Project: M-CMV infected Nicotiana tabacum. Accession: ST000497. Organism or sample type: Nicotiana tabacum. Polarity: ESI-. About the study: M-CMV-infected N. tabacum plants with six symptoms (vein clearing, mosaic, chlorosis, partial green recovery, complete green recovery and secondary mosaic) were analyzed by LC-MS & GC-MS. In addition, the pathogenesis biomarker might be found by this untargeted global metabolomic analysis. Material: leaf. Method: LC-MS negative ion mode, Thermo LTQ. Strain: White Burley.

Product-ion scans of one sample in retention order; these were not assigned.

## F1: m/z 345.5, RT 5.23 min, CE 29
313.3 / 100; 314.3 / 23; 327.3 / 3; 331.4 / 31;
332.4 / 7

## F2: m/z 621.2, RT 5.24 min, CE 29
537.0 / 100; 551.1 / 9; 561.1 / 4; 579.1 / 10

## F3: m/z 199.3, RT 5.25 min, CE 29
181.0 / 7; 182.0 / 1; 182.9 / 2; 199.1 / 100

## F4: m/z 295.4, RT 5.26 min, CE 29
125.0 / 11; 137.0 / 6; 139.0 / 14; 141.0 / 10;
151.0 / 19; 153.0 / 3; 155.0 / 55; 156.0 / 5;
167.1 / 4; 185.0 / 11; 235.0 / 7; 237.2 / 4;
251.1 / 100; 252.2 / 15; 259.2 / 6; 277.3 / 49;
278.2 / 7; 295.4 / 4

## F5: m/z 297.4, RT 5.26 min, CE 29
155.0 / 13; 156.2 / 7; 157.0 / 28; 171.0 / 43;
172.1 / 5; 182.9 / 16; 184.0 / 4; 197.0 / 7;
197.9 / 6; 252.3 / 11; 253.2 / 6; 279.2 / 100;
280.2 / 19; 297.2 / 49

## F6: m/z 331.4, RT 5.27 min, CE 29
313.3 / 100; 314.3 / 22; 331.3 / 28

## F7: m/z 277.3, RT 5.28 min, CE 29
192.1 / 3; 233.1 / 100; 234.1 / 17

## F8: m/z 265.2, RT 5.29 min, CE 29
96.7 / 100; 265.2 / 6

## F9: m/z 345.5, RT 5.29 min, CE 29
313.3 / 100; 314.3 / 23; 331.2 / 30; 332.2 / 8

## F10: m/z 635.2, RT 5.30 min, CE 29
467.2 / 4; 491.1 / 3; 533.2 / 4; 551.1 / 100;
575.0 / 3; 593.0 / 8

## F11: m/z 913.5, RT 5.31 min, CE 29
255.2 / 4; 277.2 / 26; 287.1 / 6; 305.2 / 5;
361.2 / 5; 379.2 / 100; 397.1 / 57; 415.2 / 8;
470.4 / 3; 543.3 / 10; 615.3 / 4; 635.2 / 90;
653.4 / 34; 656.6 / 5; 657.2 / 97; 675.3 / 39;
893.5 / 7; 894.4 / 4

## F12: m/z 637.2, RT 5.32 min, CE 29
533.1 / 4; 534.1 / 5; 551.4 / 76; 552.2 / 100;
553.2 / 8; 576.1 / 4; 593.1 / 4; 594.1 / 10

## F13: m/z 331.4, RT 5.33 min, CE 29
313.4 / 100; 314.3 / 19; 331.3 / 29

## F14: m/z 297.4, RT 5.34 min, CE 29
155.0 / 10; 170.9 / 88; 172.1 / 9; 253.1 / 5;
279.2 / 100; 280.3 / 19; 297.2 / 4

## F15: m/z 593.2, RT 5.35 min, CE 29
315.1 / 4; 467.3 / 3; 491.0 / 3; 508.9 / 48;
533.3 / 4; 551.2 / 100

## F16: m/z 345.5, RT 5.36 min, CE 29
313.3 / 100; 314.3 / 23; 331.2 / 31; 332.3 / 9

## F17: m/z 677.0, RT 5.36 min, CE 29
397.2 / 5; 509.0 / 6; 533.0 / 6; 551.2 / 3;
593.2 / 100; 616.9 / 4; 635.0 / 9

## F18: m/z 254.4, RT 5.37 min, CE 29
233.4 / 4; 234.3 / 23; 235.3 / 3; 254.5 / 100

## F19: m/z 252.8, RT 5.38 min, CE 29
211.2 / 8; 232.4 / 19; 233.3 / 100; 234.3 / 5

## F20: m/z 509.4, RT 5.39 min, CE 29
253.3 / 100; 254.3 / 100

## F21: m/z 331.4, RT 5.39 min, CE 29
313.3 / 100; 314.3 / 22; 331.4 / 27

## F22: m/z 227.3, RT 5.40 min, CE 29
208.1 / 2; 209.2 / 4; 227.0 / 100

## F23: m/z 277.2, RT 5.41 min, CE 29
179.1 / 6; 233.2 / 100; 234.3 / 16; 257.2 / 3;
259.1 / 33; 260.3 / 6; 275.1 / 35

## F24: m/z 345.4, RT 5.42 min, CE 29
313.4 / 100; 314.4 / 21; 331.3 / 30; 332.3 / 8

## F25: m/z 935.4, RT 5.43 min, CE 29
277.2 / 24; 379.1 / 46; 397.2 / 29; 415.2 / 4;
657.2 / 100; 675.2 / 33

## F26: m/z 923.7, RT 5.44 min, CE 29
468.2 / 13; 469.2 / 5; 483.2 / 25; 484.3 / 7;
526.3 / 4; 541.3 / 38; 597.4 / 8; 598.4 / 3;
613.3 / 7; 614.2 / 14; 615.4 / 7; 891.0 / 3;
891.6 / 15; 893.7 / 100; 894.7 / 55

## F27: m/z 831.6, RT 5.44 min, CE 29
241.0 / 18; 255.2 / 48; 256.2 / 6; 277.2 / 16;
296.9 / 17; 391.3 / 59; 392.3 / 11; 413.1 / 12;
553.4 / 100; 554.4 / 24; 571.4 / 23; 572.3 / 4;
575.4 / 26; 576.3 / 5; 699.7 / 67; 700.7 / 14;
741.7 / 56; 742.8 / 17

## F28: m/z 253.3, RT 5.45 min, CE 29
82.8 / 4; 221.0 / 4; 233.2 / 3; 234.4 / 11;
235.2 / 100; 236.2 / 19; 253.3 / 38

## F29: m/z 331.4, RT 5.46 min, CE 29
313.3 / 100; 314.2 / 24; 331.2 / 28

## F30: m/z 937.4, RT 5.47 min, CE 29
277.3 / 16; 379.1 / 41; 380.2 / 4; 397.2 / 21;
657.2 / 100; 658.2 / 23; 675.3 / 27; 676.3 / 7;
907.7 / 3

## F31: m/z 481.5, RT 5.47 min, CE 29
245.1 / 9; 409.4 / 100; 410.4 / 18; 425.3 / 4

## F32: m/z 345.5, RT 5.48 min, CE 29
313.3 / 100; 314.3 / 24; 331.3 / 31; 332.2 / 8

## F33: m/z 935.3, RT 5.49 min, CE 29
277.2 / 23; 379.1 / 47; 397.2 / 30; 415.2 / 3;
565.3 / 3; 657.2 / 100; 675.3 / 33

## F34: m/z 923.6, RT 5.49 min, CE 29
468.2 / 13; 469.4 / 5; 483.2 / 24; 484.3 / 7;
526.2 / 4; 541.3 / 38; 597.3 / 7; 613.3 / 6;
614.3 / 15; 615.3 / 5; 890.9 / 3; 891.5 / 16;
893.6 / 100; 894.6 / 54

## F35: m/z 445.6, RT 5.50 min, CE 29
191.0 / 12; 295.3 / 5; 313.3 / 100; 314.3 / 21;
331.3 / 20; 332.3 / 5; 415.3 / 40; 416.5 / 13;
427.4 / 15; 428.4 / 5

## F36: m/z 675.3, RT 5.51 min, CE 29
235.0 / 5; 277.2 / 3; 287.0 / 4; 305.1 / 6;
397.0 / 100; 415.2 / 30

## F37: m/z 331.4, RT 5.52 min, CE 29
313.4 / 100; 314.3 / 20; 331.3 / 27

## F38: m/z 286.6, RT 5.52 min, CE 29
136.9 / 3; 148.5 / 7; 149.1 / 14; 151.0 / 4;
205.2 / 6; 217.0 / 11; 219.2 / 7; 225.0 / 6;
239.2 / 62; 240.2 / 10; 241.2 / 6; 243.1 / 3;
245.2 / 21; 265.5 / 18; 266.4 / 94; 267.3 / 26;
268.2 / 3; 269.3 / 20; 271.3 / 14; 286.4 / 100

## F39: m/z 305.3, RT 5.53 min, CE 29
287.3 / 100

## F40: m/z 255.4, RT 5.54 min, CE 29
211.2 / 1; 237.1 / 6; 238.2 / 1; 255.2 / 100

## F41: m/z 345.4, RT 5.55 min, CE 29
313.3 / 100; 314.3 / 22; 331.2 / 30; 332.3 / 8

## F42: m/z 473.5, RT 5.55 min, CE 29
205.1 / 13; 206.1 / 3; 267.2 / 4; 268.2 / 1;
416.4 / 1; 443.4 / 2; 444.5 / 1; 457.4 / 11;
458.4 / 15; 459.4 / 5; 473.4 / 100

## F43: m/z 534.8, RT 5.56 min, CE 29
253.0 / 8; 255.2 / 41; 279.2 / 11; 280.6 / 8;
283.2 / 9; 297.5 / 6; 299.1 / 16; 306.0 / 11;
401.2 / 13; 402.3 / 7; 403.3 / 100; 440.7 / 9;
443.4 / 7; 444.5 / 8; 463.4 / 6; 473.7 / 33;
487.3 / 23; 489.0 / 19; 489.9 / 36; 490.6 / 8;
501.4 / 9; 504.8 / 12; 505.7 / 7; 508.3 / 8;
515.4 / 10; 516.3 / 15; 517.5 / 36; 534.5 / 11

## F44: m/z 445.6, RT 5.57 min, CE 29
191.0 / 13; 295.3 / 5; 313.3 / 100; 314.3 / 21;
331.3 / 20; 332.3 / 5; 415.4 / 41; 416.4 / 13;
427.4 / 13; 428.4 / 6

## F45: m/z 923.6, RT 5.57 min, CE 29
468.3 / 14; 469.2 / 5; 482.3 / 4; 483.2 / 25;
484.4 / 7; 526.2 / 4; 541.3 / 43; 555.3 / 12;
597.3 / 8; 598.2 / 4; 613.4 / 7; 614.3 / 13;
615.4 / 7; 890.8 / 4; 891.5 / 20; 893.6 / 100;
894.7 / 65

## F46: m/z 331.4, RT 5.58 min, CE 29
313.2 / 100; 314.3 / 23; 331.3 / 28

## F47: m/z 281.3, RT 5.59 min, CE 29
125.1 / 4; 148.8 / 7; 182.1 / 3; 237.2 / 8;
245.3 / 3; 261.3 / 4; 262.2 / 13; 263.2 / 80;
264.1 / 34; 265.0 / 3; 266.1 / 6; 281.2 / 100

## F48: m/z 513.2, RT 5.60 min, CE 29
253.0 / 10; 277.2 / 100

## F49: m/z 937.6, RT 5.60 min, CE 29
497.2 / 3; 555.2 / 31; 628.3 / 4; 657.1 / 4;
905.5 / 4; 907.6 / 100; 908.6 / 29

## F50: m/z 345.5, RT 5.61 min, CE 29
313.3 / 100; 314.3 / 22; 331.4 / 30; 332.4 / 8

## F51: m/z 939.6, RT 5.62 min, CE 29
497.3 / 5; 555.3 / 22; 556.4 / 18; 628.3 / 3;
629.3 / 3; 906.8 / 14; 907.6 / 100; 908.6 / 78;
909.6 / 41
